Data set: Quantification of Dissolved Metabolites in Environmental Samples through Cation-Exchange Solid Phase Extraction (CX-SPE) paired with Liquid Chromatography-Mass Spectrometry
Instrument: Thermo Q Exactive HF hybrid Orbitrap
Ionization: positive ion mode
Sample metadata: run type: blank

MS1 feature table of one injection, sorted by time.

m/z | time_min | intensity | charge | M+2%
126.055 | 6.70 | 8.1e4 | - | -
506.206 | 6.70 | 3.9e4 | - | -
202.017 | 6.70 | 3.3e4 | - | -
468.972 | 6.70 | 2.9e4 | - | -
208.170 | 6.70 | 2.7e4 | - | -
245.113 | 6.70 | 2.4e4 | - | -
244.118 | 6.70 | 2.3e4 | - | -
540.535 | 6.70 | 1.9e4 | - | -
202.108 | 6.70 | 1.9e4 | - | -
215.088 | 6.70 | 1.7e4 | - | -
568.565 | 6.70 | 1.5e4 | - | -
261.955 | 6.71 | 2.5e4 | - | -
164.045 | 6.73 | 1.1e5 | - | -
160.062 | 6.73 | 2.1e4 | - | -
217.089 | 6.73 | 1.8e4 | - | -
113.108 | 6.74 | 7.6e4 | - | -
129.102 | 6.74 | 6.8e4 | - | -
101.108 | 6.74 | 3.2e4 | - | -
458.072 | 6.74 | 3.0e4 | - | -
110.080 | 6.74 | 2.3e4 | - | -
410.374 | 6.74 | 2.2e4 | - | -
108.045 | 6.74 | 2.1e4 | - | -
115.123 | 6.74 | 2.0e4 | - | -
141.102 | 6.74 | 2.0e4 | - | -
209.129 | 6.74 | 1.9e4 | - | -
140.071 | 6.74 | 1.9e4 | - | -
616.265 | 6.74 | 1.7e4 | - | -
556.661 | 6.77 | 2.8e4 | - | -
135.044 | 6.77 | 2.2e4 | - | -
155.082 | 6.77 | 2.2e4 | - | -
158.118 | 6.77 | 2.1e4 | - | -
247.166 | 6.77 | 2.1e4 | - | -
156.102 | 6.77 | 2.0e4 | - | -
105.045 | 6.79 | 1.0e5 | - | -
669.158 | 6.79 | 2.9e4 | - | -
135.067 | 6.79 | 2.5e4 | - | -
154.050 | 6.79 | 2.1e4 | - | -
452.322 | 6.79 | 2.1e4 | - | -
121.076 | 6.79 | 2.0e4 | - | -
124.112 | 6.79 | 1.9e4 | - | -
475.297 | 6.79 | 1.8e4 | - | -
185.129 | 6.79 | 1.7e4 | - | -
451.116 | 6.79 | 1.5e4 | - | -
162.113 | 6.80 | 4.7e4 | - | -
94.053 | 6.80 | 1.9e4 | - | -
258.243 | 6.82 | 1.6e4 | - | -
202.061 | 6.84 | 2.6e4 | - | -
358.162 | 6.84 | 2.6e4 | - | -
137.046 | 6.85 | 1.2e5 | - | -
397.398 | 6.85 | 1.8e4 | - | -
204.124 | 6.85 | 1.8e4 | - | -
132.102 | 6.88 | 1.4e5 | - | -
105.045 | 6.88 | 1.2e5 | - | -
245.113 | 6.88 | 2.5e4 | - | -
148.112 | 6.88 | 2.4e4 | - | -
370.233 | 6.88 | 2.3e4 | - | -
430.020 | 6.88 | 2.1e4 | - | -
196.097 | 6.88 | 2.1e4 | - | -
484.058 | 6.88 | 2.0e4 | - | -
106.065 | 6.88 | 1.8e4 | - | -
119.090 | 6.88 | 1.7e4 | - | -
144.928 | 6.88 | 1.6e4 | - | -
147.092 | 6.88 | 1.6e4 | - | -
167.118 | 6.88 | 1.5e4 | - | -
422.184 | 6.90 | 9.7e4 | - | -
86.097 | 6.90 | 5.1e4 | - | -
189.020 | 6.90 | 1.6e4 | - | -
505.221 | 6.91 | 5.9e4 | - | -
371.229 | 6.91 | 2.5e4 | - | -
217.107 | 6.91 | 2.3e4 | - | -
314.179 | 6.91 | 2.1e4 | - | -
477.226 | 6.91 | 1.9e4 | - | -
115.050 | 6.91 | 1.7e4 | - | -
177.113 | 6.91 | 1.5e4 | - | -
127.073 | 6.93 | 1.2e5 | - | -
221.104 | 6.93 | 2.4e4 | - | -
84.045 | 6.93 | 2.0e4 | - | -
136.076 | 6.93 | 2.0e4 | - | -
421.233 | 6.93 | 1.7e4 | - | -
250.941 | 6.93 | 1.6e4 | - | -
140.959 | 6.94 | 2.3e4 | - | -
226.211 | 6.96 | 2.7e4 | - | -
140.107 | 6.96 | 1.8e4 | - | -
233.915 | 6.96 | 1.7e4 | - | -
126.077 | 6.99 | 3.6e4 | - | -
151.032 | 6.99 | 2.2e4 | - | -
132.056 | 6.99 | 2.1e4 | - | -
143.118 | 6.99 | 2.0e4 | - | -
659.287 | 6.99 | 1.8e4 | - | -
136.971 | 6.99 | 1.7e4 | - | -
438.179 | 7.01 | 3.6e4 | - | -
212.901 | 7.02 | 3.2e4 | - | -
369.101 | 7.02 | 3.0e4 | - | -
422.202 | 7.02 | 2.6e4 | - | -
564.259 | 7.02 | 2.0e4 | - | -
178.108 | 7.02 | 1.7e4 | - | -
82.945 | 7.02 | 1.6e4 | - | -
164.118 | 7.02 | 1.6e4 | - | -
227.244 | 7.04 | 2.4e4 | - | -
170.129 | 7.04 | 2.0e4 | - | -
216.124 | 7.04 | 2.0e4 | - | -
188.128 | 7.04 | 1.6e4 | - | -
506.225 | 7.04 | 1.5e4 | - | -
153.066 | 7.05 | 3.6e4 | - | -
155.082 | 7.05 | 2.6e4 | - | -
179.118 | 7.05 | 2.0e4 | - | -
245.150 | 7.05 | 1.8e4 | - | -
229.072 | 7.05 | 1.7e4 | - | -
536.166 | 7.05 | 1.6e4 | - | -
340.619 | 7.07 | 2.8e4 | - | -
198.112 | 7.07 | 2.2e4 | - | -
261.121 | 7.07 | 2.1e4 | - | -
335.159 | 7.07 | 2.0e4 | - | -
397.398 | 7.07 | 1.6e4 | - | -
148.097 | 7.09 | 5.0e4 | - | -
141.113 | 7.09 | 2.6e4 | - | -
237.076 | 7.09 | 2.4e4 | - | -
658.249 | 7.09 | 2.3e4 | - | -
244.118 | 7.09 | 2.0e4 | - | -
224.092 | 7.09 | 2.0e4 | - | -
161.096 | 7.09 | 1.9e4 | - | -
328.202 | 7.09 | 1.7e4 | - | -
182.190 | 7.09 | 1.7e4 | - | -
144.102 | 7.10 | 1.2e5 | - | -
329.280 | 7.10 | 4.1e4 | - | -
96.058 | 7.10 | 3.1e4 | - | -
551.210 | 7.10 | 2.4e4 | - | -
178.986 | 7.10 | 2.2e4 | - | -
680.995 | 7.10 | 1.9e4 | - | -
212.324 | 7.10 | 1.7e4 | - | -
167.045 | 7.10 | 1.6e4 | - | -
176.092 | 7.10 | 1.6e4 | - | -
257.151 | 7.12 | 7.2e4 | - | -
191.045 | 7.12 | 3.1e4 | - | -
163.087 | 7.12 | 2.6e4 | - | -
453.190 | 7.12 | 2.1e4 | - | -
294.134 | 7.12 | 2.0e4 | - | -
150.091 | 7.12 | 1.6e4 | - | -
240.142 | 7.12 | 1.6e4 | - | -
616.264 | 7.13 | 2.2e4 | - | -
113.084 | 7.13 | 2.2e4 | - | -
313.143 | 7.13 | 2.2e4 | - | -
284.197 | 7.13 | 2.0e4 | - | -
202.108 | 7.13 | 1.7e4 | - | -
189.019 | 7.13 | 1.7e4 | - | -
82.053 | 7.13 | 1.6e4 | - | -
251.223 | 7.15 | 2.4e4 | - | -
318.300 | 7.15 | 2.0e4 | - | -
67.030 | 7.18 | 1.8e4 | - | -
245.095 | 7.20 | 2.0e4 | - | -
126.078 | 7.21 | 4.1e4 | - | -
152.071 | 7.21 | 2.9e4 | - | -
98.024 | 7.21 | 2.9e4 | - | -
181.033 | 7.21 | 2.8e4 | - | -
116.035 | 7.21 | 2.6e4 | - | -
136.076 | 7.21 | 2.0e4 | - | -
275.104 | 7.21 | 1.8e4 | - | -
82.945 | 7.21 | 1.8e4 | - | -
164.092 | 7.23 | 3.5e4 | - | -
540.534 | 7.23 | 2.3e4 | - | -
318.170 | 7.23 | 2.2e4 | - | -
140.071 | 7.23 | 1.9e4 | - | -
430.020 | 7.23 | 1.9e4 | - | -
111.081 | 7.23 | 1.8e4 | - | -
255.207 | 7.23 | 1.6e4 | - | -
76.076 | 7.24 | 5.8e4 | - | -
580.688 | 7.26 | 2.5e4 | - | -
113.060 | 7.26 | 1.9e4 | - | -
194.129 | 7.26 | 1.9e4 | - | -
245.150 | 7.26 | 1.6e4 | - | -
105.045 | 7.27 | 1.1e5 | - | -
151.050 | 7.27 | 5.5e4 | - | -
180.109 | 7.27 | 2.1e4 | - | -
332.139 | 7.27 | 2.0e4 | - | -
406.056 | 7.27 | 1.5e4 | - | -
167.082 | 7.29 | 2.2e4 | - | -
475.297 | 7.29 | 1.9e4 | - | -
188.128 | 7.29 | 1.8e4 | - | -
338.161 | 7.29 | 1.8e4 | - | -
115.050 | 7.29 | 1.7e4 | - | -
224.100 | 7.30 | 3.3e4 | - | -
153.102 | 7.30 | 2.3e4 | - | -
158.096 | 7.30 | 1.9e4 | - | -
326.160 | 7.30 | 1.9e4 | - | -
170.027 | 7.30 | 1.5e4 | - | -
224.092 | 7.30 | 1.5e4 | - | -
211.108 | 7.32 | 5.5e4 | - | -
120.081 | 7.32 | 2.5e4 | - | -
403.234 | 7.32 | 2.1e4 | - | -
452.321 | 7.32 | 2.1e4 | - | -
447.692 | 7.32 | 1.9e4 | - | -
101.108 | 7.32 | 1.6e4 | - | -
111.044 | 7.34 | 4.0e4 | - | -
105.045 | 7.35 | 1.1e5 | - | -
579.688 | 7.35 | 4.5e4 | - | -
318.155 | 7.35 | 1.7e4 | - | -
656.253 | 7.37 | 1.2e5 | - | -
299.160 | 7.37 | 3.6e4 | - | -
168.063 | 7.37 | 3.5e4 | - | -
412.992 | 7.37 | 2.6e4 | - | -
